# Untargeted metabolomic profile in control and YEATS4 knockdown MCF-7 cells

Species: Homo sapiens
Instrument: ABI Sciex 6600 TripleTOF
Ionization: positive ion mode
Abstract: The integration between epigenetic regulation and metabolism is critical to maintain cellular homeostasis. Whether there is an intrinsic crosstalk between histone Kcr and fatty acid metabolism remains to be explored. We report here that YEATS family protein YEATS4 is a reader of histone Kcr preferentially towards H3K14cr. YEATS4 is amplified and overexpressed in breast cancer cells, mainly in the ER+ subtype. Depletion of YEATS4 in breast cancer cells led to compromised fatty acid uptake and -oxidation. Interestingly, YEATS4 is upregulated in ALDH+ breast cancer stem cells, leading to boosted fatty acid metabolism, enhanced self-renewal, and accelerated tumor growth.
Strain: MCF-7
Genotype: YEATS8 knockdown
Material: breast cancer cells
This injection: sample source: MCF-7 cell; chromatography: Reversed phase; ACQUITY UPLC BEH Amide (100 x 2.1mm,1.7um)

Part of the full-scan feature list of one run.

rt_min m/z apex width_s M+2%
5.55 452.102 4.3e3 3 -
5.55 348.113 3.8e3 4 -
5.55 565.486 3.6e3 5 -
5.55 509.011 3.4e3 6 -
5.55 594.134 3.4e3 4 -
5.55 698.937 3.3e3 4 -
5.55 268.188 2.7e3 4 -
5.55 700.476 2.5e3 4 -
5.55 536.464 2.5e3 4 -
5.55 493.427 2.4e3 6 -
5.55 577.466 2.4e3 4 -
5.55 202.976 2.4e3 7 -
5.57 814.037 1.5e4 4 -
5.57 703.505 1.4e4 4 -
5.57 539.491 1.3e4 5 -
5.57 626.062 1.3e4 5 -
5.57 697.944 1.3e4 6 -
5.57 391.009 1.3e4 6 -
5.57 674.483 1.0e4 5 -
5.57 708.070 9.4e3 5 -
5.57 768.470 9.0e3 5 -
5.57 961.004 8.9e3 4 -
5.57 727.468 8.8e3 4 -
5.57 902.096 7.1e3 4 -
5.57 227.999 6.6e3 7 -
5.57 1095.997 6.4e3 3 -
5.57 814.534 6.0e3 3 -
5.57 973.487 5.9e3 4 -
5.57 380.042 5.1e3 6 -
5.57 766.961 4.8e3 6 -
5.57 657.440 4.3e3 5 -
5.57 676.515 4.1e3 4 -
5.57 594.509 4.1e3 3 -
5.57 635.508 4.1e3 3 -
5.57 556.531 4.1e3 4 -
5.57 926.928 4.1e3 5 -
5.57 647.493 4.1e3 4 -
5.57 954.089 4.0e3 3 -
5.57 833.438 4.0e3 5 -
5.57 1138.987 4.0e3 4 -
5.57 729.500 3.9e3 3 -
5.57 909.025 3.9e3 3 -
5.57 758.521 3.9e3 3 -
5.57 1049.934 3.9e3 4 -
5.57 606.487 3.8e3 4 -
5.57 967.927 3.8e3 4 -
5.57 1020.913 3.6e3 5 -
5.57 1036.098 3.5e3 4 -
5.57 688.493 3.5e3 4 -
5.57 524.482 3.4e3 4 -
5.57 1066.109 3.4e3 4 -
5.57 415.976 3.1e3 6 -
5.57 481.446 3.1e3 5 -
5.57 710.426 2.7e3 5 -
5.57 770.504 2.7e3 3 -
5.57 799.526 2.7e3 3 -
5.57 782.485 2.3e3 3 -
5.58 849.978 1.5e4 4 -
5.58 914.942 1.5e4 5 -
5.58 878.999 1.4e4 4 -
5.58 773.031 1.4e4 4 -
5.58 920.006 1.4e4 4 -
5.58 896.043 1.4e4 4 -
5.58 996.949 1.4e4 5 23
5.58 468.964 1.3e4 5 -
5.58 820.955 1.3e4 4 -
5.58 951.010 1.3e4 5 -
5.58 931.984 1.3e4 4 -
5.58 615.939 1.3e4 6 -
5.58 902.962 1.3e4 4 -
5.58 738.946 1.3e4 5 -
5.58 1078.958 1.2e4 5 -
5.58 1160.964 1.2e4 4 -
5.58 656.939 1.2e4 6 -
5.58 662.504 1.2e4 5 -
5.58 861.960 1.2e4 5 -
5.58 1171.082 1.2e4 4 -
5.58 621.499 1.1e4 5 -
5.58 742.998 1.1e4 6 -
5.58 592.474 1.1e4 5 -
5.58 1195.049 1.1e4 4 -
5.58 943.966 1.1e4 4 -
5.58 1002.011 1.1e4 4 -
5.58 756.489 1.0e4 5 -
5.58 551.473 1.0e4 5 -
5.58 785.510 9.7e3 4 -
5.58 786.996 9.6e3 6 -
5.58 732.524 9.6e3 4 -
5.58 1043.011 9.6e3 4 -
5.58 855.037 9.4e3 4 -
5.58 984.966 9.4e3 4 -
5.58 838.496 9.0e3 4 -
5.58 1025.974 8.9e3 4 -
5.58 1013.991 8.7e3 4 -
5.58 510.470 8.3e3 5 -
5.58 978.050 8.3e3 4 -
5.58 867.518 8.0e3 4 -
5.58 645.462 7.7e3 5 -
5.58 1056.976 7.7e3 6 -
5.58 990.029 7.6e3 3 -
5.58 498.488 7.5e3 5 -
5.58 908.522 7.4e3 4 -
5.58 949.527 7.3e3 3 -
5.58 1107.980 7.2e3 4 -
5.58 891.481 6.8e3 4 -
5.58 1066.975 6.7e3 4 -
5.58 604.457 6.5e3 6 -
5.58 872.082 6.5e3 4 -
5.58 1002.512 6.4e3 4 -
5.58 821.453 6.2e3 5 -
5.58 1178.007 5.9e3 3 -
5.58 896.541 5.8e3 3 -
5.58 825.002 5.7e3 6 -
5.58 903.463 5.6e3 5 -
5.58 1148.984 5.3e3 3 -
5.58 1037.952 5.2e3 4 -
5.58 1189.985 5.1e3 3 -
5.58 985.469 5.1e3 4 -
5.58 739.451 4.9e3 5 -
5.58 780.454 4.8e3 5 -
5.58 1026.472 4.5e3 4 -
5.58 1108.479 4.5e3 4 -
5.58 1137.505 4.4e3 3 -
5.58 553.505 4.1e3 4 -
5.58 1131.939 3.6e3 4 -
5.58 1034.992 3.6e3 6 -
5.58 469.465 3.5e3 4 -
5.58 1008.930 3.2e3 4 -
5.58 792.431 3.2e3 5 -
5.58 1120.454 3.2e3 3 -
5.58 870.982 3.1e3 5 -
5.58 1162.944 3.1e3 5 -
5.58 1172.947 3.1e3 3 -
5.58 915.443 3.0e3 5 -
5.58 1038.454 2.9e3 4 -
5.58 427.004 2.8e3 8 -
5.59 779.952 1.4e4 5 -
5.59 574.934 1.3e4 6 -
5.59 974.969 1.1e4 6 -
5.59 492.927 1.0e4 7 -
5.59 684.953 8.6e3 6 -
5.59 892.960 7.9e3 6 -
5.59 791.936 7.6e3 6 -
5.59 709.927 7.0e3 6 -
5.59 955.944 6.5e3 4 -
5.59 944.466 5.7e3 5 -
5.59 522.448 5.4e3 6 -
5.59 1184.924 5.3e3 4 -
5.59 1102.921 5.3e3 5 -
5.59 762.910 4.7e3 6 -
5.59 284.983 4.5e3 7 -
5.59 844.915 4.1e3 5 -
5.59 1080.938 3.9e3 6 -
5.59 1090.938 3.8e3 4 -
5.59 803.914 3.7e3 6 -
5.59 997.451 3.4e3 5 -
5.59 1079.456 3.4e3 3 -
5.59 427.964 3.2e3 8 -
5.59 787.989 2.7e3 7 -
5.59 930.975 2.6e3 4 -
5.59 659.471 2.6e3 4 -
5.59 1061.919 2.5e3 4 -
5.59 410.921 2.1e3 6 -
5.60 728.947 1.4e4 6 -
5.60 810.954 1.4e4 6 -
5.60 602.949 1.2e4 6 -
5.60 533.931 1.2e4 6 -
5.60 646.940 1.1e4 6 -
5.60 563.453 8.4e3 6 -
5.60 545.911 7.7e3 6 -
5.60 627.918 7.4e3 6 -
5.60 62.983 6.3e3 9 -
5.60 542.949 5.4e3 7 -
5.60 624.955 5.3e3 7 -
5.60 812.933 5.2e3 6 -
5.60 481.944 5.2e3 8 -
5.60 774.891 5.1e3 6 -
5.60 834.915 5.0e3 6 -
5.60 952.982 4.7e3 6 -
5.60 856.898 4.6e3 6 -
5.60 894.938 4.6e3 6 -
5.60 976.947 4.5e3 6 -
5.60 938.905 4.1e3 6 -
5.60 680.903 4.0e3 6 -
5.60 885.921 3.9e3 5 -
5.60 721.907 3.9e3 6 -
5.60 788.970 3.8e3 6 -
5.60 516.890 3.7e3 6 -
5.60 639.900 3.7e3 6 -
5.60 1058.954 3.7e3 6 -
5.60 706.962 3.5e3 6 -
5.60 463.906 3.4e3 6 -
5.60 916.923 3.3e3 6 -
5.60 751.430 3.0e3 5 -
5.60 669.425 2.3e3 6 -
5.61 438.935 1.5e4 4 -
5.61 504.907 1.3e4 7 -
5.61 520.940 1.3e4 7 -
5.61 376.956 1.2e4 7 -
5.61 210.964 1.1e4 8 -
5.61 344.998 8.0e3 9 -
5.61 564.932 6.8e3 7 -
5.61 219.080 6.1e3 4 -
5.61 598.897 5.9e3 6 -
5.61 610.877 5.8e3 3 -
5.61 730.924 5.1e3 3 -
5.61 692.885 5.0e3 7 -
5.61 460.942 5.0e3 8 -
5.61 482.925 4.8e3 7 -
5.61 752.907 4.2e3 6 -
5.61 648.918 4.1e3 7 -
5.61 528.870 3.8e3 3 -
5.61 651.880 3.7e3 6 -
5.61 451.925 3.6e3 7 -
5.61 708.915 3.5e3 6 -
5.61 626.912 3.5e3 7 -
5.61 790.923 3.1e3 6 -
5.61 532.973 2.4e3 7 -
5.62 422.902 1.1e4 4 -
5.62 356.927 1.1e4 4 -
5.62 173.035 1.0e4 2 -
5.62 446.864 9.8e3 3 -
5.62 318.913 8.6e3 4 -
5.62 340.894 7.8e3 4 -
5.62 400.920 7.4e3 4 -
5.62 262.991 6.1e3 12 -
5.62 402.899 5.0e3 4 -
5.62 84.966 4.0e3 10 -
5.62 373.994 3.9e3 3 -
5.62 424.881 3.4e3 2 -
5.62 301.152 3.4e3 12 -
5.62 484.904 3.3e3 3 -
5.62 380.891 3.2e3 3 -
5.62 279.986 3.2e3 4 -
5.62 486.885 2.8e3 3 -
5.62 570.869 2.8e3 2 -
5.62 302.986 2.6e3 4 -
5.62 378.935 2.3e3 3 -
5.62 345.960 2.2e3 2 -
5.62 479.963 2.0e3 3 -
5.62 327.063 1.7e3 9 -
5.64 168.951 1.2e4 5 -
5.64 389.989 8.3e3 3 -
5.64 471.994 6.0e3 2 -
5.64 429.982 5.6e3 3 -
5.64 495.958 5.3e3 3 -
5.64 577.962 4.0e3 2 -
5.64 291.988 3.8e3 5 -
5.64 511.989 3.0e3 3 -
5.64 296.928 2.8e3 4 -
5.64 202.014 2.5e3 3 -
5.64 601.928 2.3e3 3 -
5.64 387.086 1.8e3 9 -
5.65 242.008 1.5e4 3 -
5.65 331.945 1.1e4 4 -
5.65 347.977 9.8e3 4 -
5.65 413.951 6.7e3 4 -
5.65 225.975 6.1e3 3 -
5.65 405.000 4.1e3 3 -
5.65 371.939 4.0e3 3 -
5.65 141.989 3.4e3 5 -
5.65 437.913 3.4e3 3 -
5.65 453.944 3.0e3 4 -
5.65 160.001 2.9e3 5 -
5.65 449.029 2.5e3 4 -
5.65 477.936 2.2e3 3 -
5.65 499.918 2.2e3 3 -
5.65 391.967 1.5e3 3 -
5.65 554.996 1.5e3 4 -
5.65 616.940 1.5e3 3 -
5.66 650.757 9.1e3 4 -
5.66 692.754 5.3e3 3 -
5.66 257.019 4.9e3 3 -
5.66 710.290 4.8e3 3 -
5.66 322.993 4.8e3 3 -
5.66 617.786 4.4e3 4 -
5.66 362.987 4.1e3 3 -
5.66 415.929 4.0e3 3 -
5.66 117.069 3.5e3 5 -
5.66 428.963 3.4e3 3 -
5.66 681.763 3.2e3 3 -
5.66 688.278 2.9e3 4 -
5.66 139.102 2.8e3 4 -
5.66 146.048 2.5e3 9 -
5.66 367.022 2.4e3 4 -
5.66 283.036 2.4e3 4 -
5.66 444.997 2.1e3 3 -
5.66 278.003 2.0e3 4 -
5.66 490.966 1.8e3 3 -
5.66 721.281 1.7e3 3 -
5.66 615.242 1.6e3 4 -
5.66 468.958 1.6e3 3 -
5.67 656.340 9.7e3 4 9
5.67 678.322 6.6e3 4 9
5.67 197.096 6.2e3 12 -
5.67 76.041 5.5e3 6 -
5.67 81.047 5.1e3 10 -
5.67 103.041 3.4e3 7 -
5.67 572.225 2.3e3 4 -
5.67 180.984 1.8e3 11 -
5.67 647.756 1.8e3 4 -
5.67 243.117 1.5e3 5 -
5.68 339.140 8.3e3 5 -
5.68 436.247 3.6e3 4 -
5.68 317.682 2.0e3 6 -
5.68 361.124 2.0e3 4 -
5.70 175.124 8.6e3 10 -
5.70 244.103 7.8e3 3 -
5.70 138.070 6.7e3 4 -
5.70 931.429 5.2e3 3 -
5.70 488.198 4.2e3 3 -
5.70 332.205 2.0e3 3 -
5.70 953.413 1.8e3 3 -
5.70 726.365 1.5e3 3 -
5.71 367.158 7.6e3 5 -
5.71 145.055 3.5e3 7 -
5.71 299.129 3.4e3 7 -
5.71 317.158 2.2e3 3 -
5.71 96.058 1.7e3 3 -
5.72 90.057 7.3e3 4 -
5.72 305.082 3.7e3 10 -
5.72 385.270 2.5e3 10 -
5.72 210.024 2.2e3 4 -
5.72 721.306 2.0e3 4 -
5.73 188.041 9.7e3 5 -
5.73 166.059 7.3e3 5 -
5.73 345.237 2.8e3 4 -
5.73 180.083 2.0e3 4 -
5.74 83.062 1.2e4 10 -
5.74 110.074 1.0e4 9 -
5.74 149.028 6.2e3 9 -
5.74 371.207 6.0e3 4 -
5.74 283.112 4.3e3 3 -
5.74 601.358 2.4e3 8 -
5.74 246.117 2.3e3 4 -
5.74 213.105 1.6e3 6 -
5.76 136.066 6.2e3 7 -
5.76 854.050 4.0e3 3 -
5.76 116.073 3.8e3 8 -
5.76 854.717 3.3e3 3 -
5.76 70.067 3.3e3 8 -
5.76 861.374 2.8e3 3 -
5.76 250.996 2.5e3 4 -
5.76 540.260 2.2e3 3 -
5.76 735.409 2.2e3 5 -
5.76 847.387 2.1e3 3 -
5.76 399.159 2.1e3 9 -
5.76 359.138 1.9e3 7 -
5.76 846.722 1.9e3 3 -
5.76 278.086 1.8e3 6 -
5.77 497.176 1.5e4 3 -
5.77 971.368 1.4e4 3 14
5.77 365.118 1.3e4 3 -
5.77 733.326 1.1e4 3 -
5.77 486.187 1.1e4 3 -
5.77 744.316 9.5e3 3 -
5.77 98.978 8.8e3 27 -
5.77 344.104 7.8e3 3 -
5.77 263.085 6.9e3 4 -
5.77 440.191 5.3e3 3 -
5.77 567.701 4.6e3 2 -
5.77 289.060 3.6e3 7 -
5.77 297.128 3.4e3 2 -
5.77 418.211 3.2e3 4 -
5.77 381.094 3.0e3 5 -
5.77 157.066 3.0e3 3 -
5.77 256.104 2.9e3 8 -
5.77 174.093 2.7e3 5 -
5.77 722.334 2.7e3 3 -
5.77 927.402 2.6e3 3 -
5.77 630.886 2.4e3 4 -
5.77 965.360 2.1e3 3 -
5.77 150.043 1.6e3 5 -
5.77 462.175 1.6e3 5 -
5.77 310.187 1.5e3 8 -
5.78 219.141 1.5e4 3 -
5.78 800.315 4.5e3 3 -
5.78 109.079 3.7e3 22 -
5.78 405.214 3.3e3 3 -
5.78 284.146 2.5e3 3 -
5.78 249.063 2.5e3 5 -
5.78 218.144 2.2e3 6 -
5.78 756.349 1.8e3 3 -
5.80 248.103 5.5e3 3 -
5.81 611.192 6.8e3 4 -
5.81 375.080 5.5e3 7 -
5.81 779.250 4.7e3 4 -
5.81 440.126 4.0e3 5 -
5.81 527.663 3.5e3 3 -
5.81 435.226 3.1e3 5 -
5.81 695.725 3.1e3 4 -
5.81 457.208 3.0e3 4 -
5.81 703.208 1.8e3 4 -
5.81 544.140 1.6e3 9 -
5.82 1031.340 1.5e4 4 -
5.82 689.204 1.4e4 5 12
5.82 353.088 1.1e4 5 -
5.82 477.180 9.4e3 3 -
5.82 857.261 9.2e3 5 18
5.82 337.121 8.3e3 4 -
